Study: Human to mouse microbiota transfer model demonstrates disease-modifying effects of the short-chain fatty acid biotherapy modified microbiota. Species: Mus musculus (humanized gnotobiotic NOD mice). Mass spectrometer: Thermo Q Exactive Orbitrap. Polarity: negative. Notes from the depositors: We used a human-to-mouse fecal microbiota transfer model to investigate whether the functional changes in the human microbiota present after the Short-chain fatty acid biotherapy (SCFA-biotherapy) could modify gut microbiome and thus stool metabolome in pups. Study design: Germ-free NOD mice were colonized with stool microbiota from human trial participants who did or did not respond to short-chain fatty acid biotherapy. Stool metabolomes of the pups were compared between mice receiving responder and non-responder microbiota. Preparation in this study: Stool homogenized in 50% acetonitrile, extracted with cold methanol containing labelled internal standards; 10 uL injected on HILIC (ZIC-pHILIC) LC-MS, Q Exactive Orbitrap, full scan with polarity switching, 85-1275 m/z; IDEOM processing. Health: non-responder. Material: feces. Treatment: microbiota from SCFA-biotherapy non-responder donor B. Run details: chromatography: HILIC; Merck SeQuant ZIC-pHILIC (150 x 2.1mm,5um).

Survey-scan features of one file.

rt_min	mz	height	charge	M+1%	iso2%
9.35	216.0774	3.4e5	-	-	-
9.35	262.0938	3.3e5	-	-	-
9.35	97.0293	3.1e5	-	-	-
9.37	150.0558	1.2e6	-	-	-
9.37	370.1134	1.1e6	-	-	-
9.37	212.0927	8.4e5	-	-	-
9.37	262.0387	3.7e5	-	-	-
9.38	190.0178	1.8e6	-	-	-
9.38	216.0508	1.6e6	-	-	-
9.38	116.0715	8.6e5	-	-	-
9.38	166.0179	5.5e5	-	-	-
9.38	331.1194	5.3e5	-	-	-
9.38	254.1144	3.4e5	-	-	-
9.38	319.1024	3.1e5	-	-	-
9.40	110.9756	3.1e6	-	-	-
9.40	121.0582	1.4e6	-	-	-
9.40	131.0348	7.5e5	-	-	-
9.40	159.0773	5.0e5	-	-	-
9.40	251.1133	3.7e5	-	-	-
9.41	225.0401	8.7e5	-	-	-
9.41	173.0929	5.3e5	-	-	-
9.41	246.1425	3.7e5	-	-	-
9.41	383.1565	3.6e5	-	-	-
9.43	276.0732	1.8e6	-	-	-
9.43	223.1084	1.7e6	-	-	-
9.43	399.0818	5.7e5	-	-	-
9.43	277.0383	5.6e5	-	-	-
9.43	215.0660	4.5e5	-	-	-
9.43	321.1088	4.0e5	-	-	-
9.43	257.1144	3.6e5	-	-	-
9.43	316.0343	3.2e5	-	-	-
9.44	332.0774	3.0e6	1	25	-
9.44	126.0195	1.8e6	-	-	-
9.44	227.0225	7.4e5	-	-	-
9.44	337.1403	5.4e5	-	-	-
9.44	317.1354	3.1e5	-	-	-
9.44	213.0514	3.1e5	-	-	-
9.46	121.0293	1.4e6	-	-	-
9.46	123.0450	1.1e6	-	-	-
9.46	240.0278	6.2e5	-	-	-
